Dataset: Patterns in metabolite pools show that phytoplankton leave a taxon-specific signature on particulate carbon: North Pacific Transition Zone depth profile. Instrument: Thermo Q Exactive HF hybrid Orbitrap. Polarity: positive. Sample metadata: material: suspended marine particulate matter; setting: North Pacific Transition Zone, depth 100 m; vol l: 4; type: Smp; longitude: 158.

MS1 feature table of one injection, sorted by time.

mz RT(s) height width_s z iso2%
219.047 5 1.4e5 3 - -
279.158 5 3.9e4 3 - -
169.086 6 5.4e4 3 - -
152.128 7 1.5e5 132 - -
122.060 7 9.2e4 34 - -
391.284 7 8.2e4 9 - -
180.159 8 1.1e5 25 - -
530.828 9 1.6e5 4 - -
339.264 9 1.5e5 13 - -
520.354 9 1.4e5 9 - -
122.097 9 1.3e5 33 - -
676.810 9 1.2e5 4 - -
266.222 9 9.5e4 68 - -
334.944 9 8.8e4 8 - -
276.914 9 8.4e4 5 - -
153.045 9 7.8e4 5 - -
136.076 9 7.8e4 49 - -
529.987 10 1.2e5 7 - -
358.233 10 1.2e5 14 - -
394.189 10 8.1e4 13 - -
203.933 10 8.0e4 10 - -
288.207 10 7.9e4 12 - -
129.332 10 5.7e4 5 - -
290.853 11 1.5e5 9 - -
398.265 11 1.4e5 19 - -
209.972 11 1.3e5 5 - -
430.036 11 1.2e5 8 - -
174.112 11 1.1e5 13 - -
486.024 11 1.1e5 6 - -
302.222 11 1.0e5 12 - -
160.915 11 1.0e5 11 - -
323.269 11 7.8e4 25 - -
358.201 11 6.2e4 11 - -
380.173 12 1.2e5 12 - -
403.025 12 1.1e5 12 - -
449.264 12 9.3e4 16 - -
225.915 13 6.2e4 12 - -
429.023 14 1.2e5 7 - -
208.001 14 1.2e5 18 - -
338.092 14 1.1e5 8 - -
275.103 14 1.0e5 10 - -
425.197 14 9.8e4 6 - -
411.181 14 9.7e4 8 - -
265.977 14 9.5e4 4 - -
336.147 14 8.6e4 11 - -
150.017 14 8.6e4 6 - -
413.009 14 7.9e4 5 - -
74.144 14 6.6e4 5 - -
178.986 14 5.5e4 51 - -
152.118 14 4.7e4 32 - -
146.998 14 4.5e4 6 - -
259.255 15 8.3e4 10 - -
84.058 15 7.9e4 10 - -
128.143 15 6.0e4 6 - -
377.243 15 5.3e4 6 - -
318.170 15 4.6e4 34 - -
154.086 15 4.5e4 18 - -
239.944 16 1.6e5 19 - -
221.897 16 1.1e5 13 - -
430.281 16 6.4e4 23 - -
90.055 16 6.0e4 35 - -
186.953 16 6.0e4 32 - -
153.102 17 1.1e5 86 - -
339.920 17 7.6e4 16 - -
182.129 17 5.2e4 119 - -
260.150 17 4.6e4 12 - -
359.965 18 1.1e5 17 - -
386.976 18 9.0e4 15 - -
356.279 18 8.4e4 59 - -
193.002 18 7.2e4 30 - -
244.133 18 4.5e4 83 - -
150.091 18 4.4e4 52 - -
145.097 18 4.3e4 48 - -
273.253 18 4.1e4 5 - -
342.107 19 1.5e5 23 - -
136.112 19 5.0e4 34 - -
341.918 19 4.3e4 14 - -
312.909 19 4.1e4 16 - -
84.058 20 7.4e4 6 - -
302.138 20 5.1e4 44 - -
150.128 20 4.4e4 48 - -
353.352 20 3.3e4 25 - -
271.166 20 3.1e4 7 - -
149.117 21 1.5e5 95 - -
270.038 21 2.8e4 6 - -
207.018 22 9.8e4 52 - -
120.081 22 6.0e4 34 - -
181.014 22 4.9e4 50 - -
150.066 22 3.7e4 8 - -
444.969 22 3.0e4 6 - -
210.124 22 2.8e4 13 - -
221.128 23 4.6e4 69 - -
161.096 23 4.0e4 8 - -
208.108 23 3.9e4 5 - -
202.144 23 3.1e4 6 - -
242.222 24 4.6e4 50 - -
139.988 25 6.1e4 59 - -
313.996 26 1.3e5 89 - -
91.095 26 5.0e4 202 - -
101.060 26 4.2e4 58 - -
259.148 27 7.2e4 24 - -
183.113 27 3.4e4 8 - -
93.045 27 3.1e4 8 - -
216.124 28 4.1e4 14 - -
166.117 28 3.9e4 28 - -
89.060 28 3.5e4 46 - -
126.055 29 4.4e4 109 - -
399.394 29 4.4e4 9 - -
442.969 29 3.8e4 11 - -
192.138 29 3.5e4 34 - -
377.005 29 2.8e4 6 - -
275.160 29 2.5e4 6 - -
106.053 30 3.7e4 21 - -
151.112 30 3.2e4 12 - -
180.044 31 4.1e4 16 - -
200.968 31 2.9e4 14 - -
209.013 32 3.4e4 20 - -
161.096 32 3.3e4 9 - -
97.065 32 3.2e4 24 - -
433.254 32 2.7e4 8 - -
88.051 32 2.4e4 4 - -
98.080 33 3.2e4 25 - -
193.144 33 3.1e4 12 - -
260.150 34 2.9e4 18 - -
115.076 34 2.8e4 6 - -
209.103 34 2.7e4 10 - -
156.991 35 3.5e4 13 - -
165.077 35 3.5e4 36 - -
210.112 35 3.1e4 14 - -
155.107 35 2.9e4 26 - -
236.910 35 2.9e4 12 - -
160.087 35 2.6e4 6 - -
203.129 36 3.3e4 33 - -
121.076 36 3.2e4 9 - -
277.199 36 2.6e4 6 - -
165.139 37 3.6e4 15 - -
93.045 37 3.2e4 6 - -
240.142 37 2.7e4 9 - -
208.154 37 2.5e4 17 - -
238.118 37 2.4e4 6 - -
199.049 38 4.2e4 123 - -
261.160 38 3.4e4 8 - -
244.263 38 3.3e4 75 - -
194.092 38 2.8e4 29 - -
492.323 38 2.7e4 7 - -
143.118 38 2.6e4 6 - -
242.284 39 3.8e4 66 - -
183.113 39 3.0e4 25 - -
206.129 39 3.0e4 10 - -
73.077 40 6.2e4 19 - -
208.108 40 3.7e4 72 - -
334.944 40 2.5e4 8 - -
653.988 41 3.2e4 43 - -
191.164 42 2.5e4 4 - -
227.558 43 3.4e4 18 - -
183.161 43 3.1e4 27 - -
113.084 43 2.8e4 13 - -
167.101 43 2.5e4 6 - -
184.108 44 3.2e4 12 - -
152.071 44 3.9e4 56 - -
179.118 44 3.6e4 40 - -
238.914 44 2.8e4 6 - -
121.076 45 3.2e4 5 - -
271.166 45 3.1e4 18 - -
202.108 46 3.6e4 17 - -
456.884 46 2.5e4 6 - -
68.050 47 2.5e4 4 - -
133.076 48 3.4e4 41 - -
316.175 49 2.7e4 7 - -
152.107 49 2.4e4 9 - -
193.144 51 3.4e4 15 - -
172.152 51 3.2e4 10 - -
261.160 51 3.1e4 11 - -
274.165 51 2.8e4 8 - -
100.059 52 3.6e4 62 - -
177.077 52 3.2e4 31 - -
158.118 52 3.2e4 15 - -
111.075 52 3.1e4 34 - -
161.096 52 2.9e4 19 - -
188.118 52 2.6e4 19 - -
536.165 53 3.8e4 16 - -
105.074 53 3.1e4 20 - -
106.046 53 3.1e4 19 - -
166.117 53 2.9e4 26 - -
147.092 54 2.8e4 10 - -
213.114 54 2.7e4 10 - -
213.094 55 8.3e4 6 - -
117.091 55 4.1e4 69 - -
353.353 55 3.2e4 24 - -
154.086 55 3.0e4 44 - -
368.822 56 3.2e4 10 - -
182.173 56 2.8e4 13 - -
107.049 56 2.4e4 6 - -
313.143 57 3.2e4 15 - -
402.882 57 2.6e4 8 - -
120.091 57 2.6e4 9 - -
285.030 57 2.3e4 13 - -
165.139 58 3.0e4 42 - -
226.180 59 2.8e4 8 - -
198.112 59 2.5e4 8 - -
147.977 60 3.9e4 52 - -
283.165 60 3.6e4 13 - -
113.084 60 3.1e4 33 - -
167.107 60 2.8e4 7 - -
167.101 60 2.7e4 19 - -
110.080 61 3.8e4 86 - -
421.233 61 3.0e4 11 - -
97.065 61 2.9e4 22 - -
177.055 61 2.7e4 18 - -
156.113 61 2.7e4 22 - -
234.134 61 2.5e4 11 - -
406.203 62 3.1e4 16 - -
93.045 62 3.0e4 49 - -
316.176 62 2.8e4 11 - -
144.081 62 2.8e4 13 - -
100.051 63 3.9e4 7 - -
288.144 63 2.6e4 10 - -
189.002 64 2.6e4 7 - -
239.149 64 2.4e4 7 - -
192.138 66 2.8e4 6 - -
179.126 67 2.6e4 18 - -
260.150 68 3.3e4 10 - -
98.080 68 2.7e4 18 - -
356.937 69 3.2e4 6 - -
362.067 69 2.8e4 24 - -
121.076 70 2.8e4 10 - -
164.107 70 2.7e4 20 - -
157.170 71 9.6e4 134 - -
236.910 71 4.0e4 47 - -
170.092 71 3.6e4 82 - -
169.108 71 3.1e4 51 - -
184.108 71 2.6e4 30 - -
331.202 72 3.4e4 41 - -
114.055 72 3.1e4 47 - -
368.822 72 3.1e4 32 - -
161.082 72 3.0e4 19 - -
100.051 72 2.9e4 33 - -
206.129 72 2.7e4 9 - -
233.140 72 2.7e4 9 - -
414.989 73 2.8e4 14 - -
238.119 73 2.5e4 7 - -
84.058 73 8.6e4 146 - -
147.055 73 3.1e4 44 - -
536.165 74 3.4e4 11 - -
144.077 74 3.3e4 16 - -
406.203 74 2.9e4 7 - -
156.138 74 2.9e4 14 - -
342.218 74 2.7e4 7 - -
427.025 74 2.4e4 9 - -
203.093 75 2.9e4 9 - -
241.059 75 2.6e4 8 - -
163.087 77 4.4e4 86 - -
422.184 77 3.7e4 46 - -
353.353 78 3.4e4 14 - -
211.108 78 2.8e4 12 - -
213.094 79 9.7e4 25 - -
381.238 79 3.9e4 29 - -
506.039 79 3.9e4 19 - -
158.165 79 3.3e4 23 - -
183.113 79 2.8e4 15 - -
221.140 79 2.4e4 8 - -
167.101 79 2.4e4 11 - -
182.173 79 2.3e4 6 - -
177.077 81 3.6e4 6 - -
317.997 81 3.3e4 7 - -
106.053 81 3.1e4 52 - -
104.009 81 2.7e4 8 - -
155.107 81 2.6e4 21 - -
192.138 82 2.9e4 23 - -
160.133 82 2.5e4 9 - -
147.092 82 2.4e4 11 - -
199.181 83 4.6e4 142 - -
105.074 83 3.5e4 33 - -
176.093 83 2.8e4 14 - -
136.112 84 3.4e4 19 - -
316.285 84 3.3e4 17 - -
187.097 84 3.2e4 13 - -
158.081 84 3.1e4 5 - -
144.077 84 3.0e4 12 - -
166.117 84 2.7e4 12 - -
318.900 84 2.6e4 7 - -
144.081 84 2.4e4 7 - -
168.088 84 2.3e4 7 - -
403.594 85 4.1e4 8 - -
285.030 85 3.7e4 43 - -
210.112 85 3.5e4 40 - -
111.075 85 3.1e4 32 - -
145.097 85 3.0e4 25 - -
161.082 85 2.4e4 7 - -
309.041 86 3.2e4 9 - -
414.989 86 3.0e4 27 - -
373.093 86 2.6e4 10 - -
336.326 88 3.9e4 61 - -
174.103 88 3.6e4 78 - -
288.207 88 3.3e4 29 - -
203.129 88 2.7e4 14 - -
150.128 88 2.5e4 7 - -
114.128 89 3.6e4 20 - -
506.039 89 3.0e4 23 - -
209.129 89 2.7e4 14 - -
98.080 89 2.6e4 6 - -
156.991 89 2.6e4 7 - -
288.144 90 3.0e4 15 - -
554.176 91 1.2e5 5 - -
628.194 91 1.0e5 5 - -
555.177 91 7.2e4 4 - -
702.214 91 6.0e4 4 1 -
480.157 92 1.0e5 5 - -
389.112 92 7.4e4 5 - -
223.064 92 6.6e4 7 - -
463.130 92 5.7e4 4 - -
371.101 92 4.6e4 5 - -
277.199 92 4.2e4 90 - -
121.076 92 3.1e4 7 - -
249.123 92 2.4e4 9 - -
211.108 92 2.3e4 10 - -
297.083 93 4.5e4 5 - -
194.093 93 3.0e4 43 - -
356.937 94 3.3e4 5 - -
383.295 95 6.5e4 8 - -
169.086 95 4.3e4 6 - -
355.264 95 3.5e4 4 - -
209.103 95 2.6e4 8 - -
358.234 95 2.4e4 23 - -
385.311 96 1.3e5 7 - -
322.242 96 7.4e4 8 - -
304.175 96 6.0e4 6 - -
443.316 96 5.3e4 5 - -
214.127 96 3.7e4 11 - -
206.129 96 3.7e4 21 - -
348.202 96 3.6e4 5 - -
488.843 96 3.5e4 21 - -
399.290 97 1.1e5 7 - -
357.280 97 1.1e5 7 - -
316.321 97 4.9e4 14 - -
415.211 97 4.2e4 5 - -
164.093 97 3.9e4 66 - -
460.269 97 3.5e4 7 - -
415.285 98 8.6e4 8 - -
362.236 98 4.0e4 4 - -
336.222 98 3.7e4 5 - -
190.050 98 3.5e4 66 - -
253.180 98 2.6e4 4 - -
373.275 99 8.8e4 15 - -
320.227 99 7.2e4 10 - -
432.238 99 6.9e4 7 - -
304.232 99 5.9e4 19 - -
404.206 99 5.5e4 6 - -
427.322 99 4.4e4 7 - -
177.055 99 4.3e4 46 - -
223.096 99 4.1e4 15 - -
417.301 100 1.3e5 9 - -
389.270 100 7.4e4 10 - -
169.122 100 3.5e4 22 - -
135.092 100 3.2e4 67 - -
183.113 100 3.0e4 11 - -
353.353 100 2.6e4 5 - -
259.148 101 4.0e4 9 - -
147.931 101 3.5e4 79 - -
163.075 102 9.3e4 7 - -
239.128 102 6.1e4 7 - -
183.078 102 4.3e4 5 - -
378.230 102 3.2e4 9 - -
117.070 102 3.2e4 7 - -
228.196 102 1.1e5 29 - -
158.154 102 8.2e4 9 - -
251.128 102 7.3e4 11 - -
268.154 102 7.1e4 7 - -
255.160 102 5.3e4 5 - -
272.185 102 4.6e4 4 - -
105.034 102 4.4e4 11 - -
300.217 102 4.3e4 5 - -
98.985 102 4.3e4 5 - -
107.050 102 4.3e4 17 - -
192.138 102 4.1e4 25 - -
296.186 102 3.8e4 12 - -
316.212 102 3.3e4 7 - -
373.093 102 3.3e4 5 - -
154.086 102 3.1e4 25 - -
358.162 102 3.0e4 5 - -
113.060 103 1.1e5 7 - -
173.081 103 8.1e4 6 - -
289.293 103 5.7e4 12 - -
262.165 103 4.2e4 5 - -
207.159 103 4.0e4 5 - -
429.337 103 4.0e4 5 - -
95.050 103 3.3e4 20 - -
226.180 103 3.2e4 7 - -
216.086 103 2.5e4 5 - -
405.200 104 1.3e5 141 1 -
356.227 104 1.2e5 10 - -
312.910 104 3.8e4 70 - -
148.106 104 3.1e4 8 - -
214.127 104 2.8e4 6 - -
163.133 105 1.5e5 10 - -
272.170 105 1.0e5 7 - -
251.185 105 9.0e4 5 - -
338.237 105 7.2e4 12 - -
396.240 105 6.1e4 5 - -
245.159 105 3.8e4 5 - -
